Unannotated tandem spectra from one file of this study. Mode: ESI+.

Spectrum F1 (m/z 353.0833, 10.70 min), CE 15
++++ [over 50%]: 232.0638, 353.0836
+++ [15 to 50%]: 177.0523, 234.0074, 241.0314, 252.0180, 268.0232, 269.9906, 307.0779, 312.0128
++ [4 to 15%]: 215.9969, 240.0276, 313.0104, 330.0234

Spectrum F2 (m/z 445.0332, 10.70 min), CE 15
++++ [over 50%]: 370.0005, 445.0308
+++ [15 to 50%]: 249.9796, 267.9901
++ [4 to 15%]: 307.0009, 325.0117, 326.0110, 351.9900, 388.0083, 401.0406, 427.0187
+ [up to 4%]: 196.0603, 400.0293

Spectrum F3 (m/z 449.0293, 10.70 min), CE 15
++++ [over 50%]: 271.9861
++ [4 to 15%]: 269.9911, 270.9889, 295.0021, 449.0284
+ [up to 4%]: 196.0605, 403.0222

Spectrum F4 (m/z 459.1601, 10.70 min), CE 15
++++ [over 50%]: 223.0964
++ [4 to 15%]: 61.0396, 178.2248, 190.8732
+ [up to 4%]: 110.1359, 112.9984, 114.0783, 179.8692, 272.3202, 282.2978, 283.1305, 441.0053, 456.1504

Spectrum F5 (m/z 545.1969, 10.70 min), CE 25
++++ [over 50%]: 357.1817

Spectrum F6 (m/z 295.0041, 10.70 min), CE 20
++++ [over 50%]: 253.9757, 271.9865
+++ [15 to 50%]: 181.9910, 253.0220
++ [4 to 15%]: 194.9983, 198.9697, 200.0007, 207.0163, 225.9809, 228.0034, 235.0112, 270.9886, 271.0328, 289.9969

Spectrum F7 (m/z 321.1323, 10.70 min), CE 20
++++ [over 50%]: 321.1320
+++ [15 to 50%]: 252.0183
++ [4 to 15%]: 233.0697, 234.0075, 254.0325, 270.0287, 277.0959, 280.0282
+ [up to 4%]: 177.0547, 178.2280, 232.0266, 236.0221, 280.0493, 303.0724

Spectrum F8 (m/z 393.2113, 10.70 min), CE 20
++++ [over 50%]: 393.2104
++ [4 to 15%]: 177.0550, 218.0426
+ [up to 4%]: 74.0073, 121.0284, 134.9537, 139.8362, 187.7953, 208.0138, 219.8237, 265.0139, 351.9434

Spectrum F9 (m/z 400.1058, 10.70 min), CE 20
++++ [over 50%]: 321.1526
+++ [15 to 50%]: 182.1176, 183.1211, 225.1104
++ [4 to 15%]: 320.1493, 321.1916
+ [up to 4%]: 177.0547, 229.0005, 247.0109

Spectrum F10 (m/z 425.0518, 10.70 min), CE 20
++++ [over 50%]: 249.0742, 252.9782, 270.9889
+++ [15 to 50%]: 249.1103, 249.1463, 269.9906, 337.1577, 405.1247, 425.0558
++ [4 to 15%]: 177.0549, 230.0767, 248.0097, 397.0880, 407.0431

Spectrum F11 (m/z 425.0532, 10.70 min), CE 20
++++ [over 50%]: 252.9783, 270.9889
+++ [15 to 50%]: 248.0090, 249.0740, 269.9913, 407.0424, 425.0541
++ [4 to 15%]: 229.9989, 249.1107, 249.1463, 305.0313, 350.0201, 368.0309, 401.9417

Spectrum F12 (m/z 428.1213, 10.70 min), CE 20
++++ [over 50%]: 372.0393, 428.1230
+++ [15 to 50%]: 233.0699, 234.0074, 252.0182, 270.0286, 308.1020, 309.0396, 354.0287
++ [4 to 15%]: 251.0807, 291.0288, 327.0502, 328.0496, 390.0497

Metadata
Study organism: Homo sapiens
Data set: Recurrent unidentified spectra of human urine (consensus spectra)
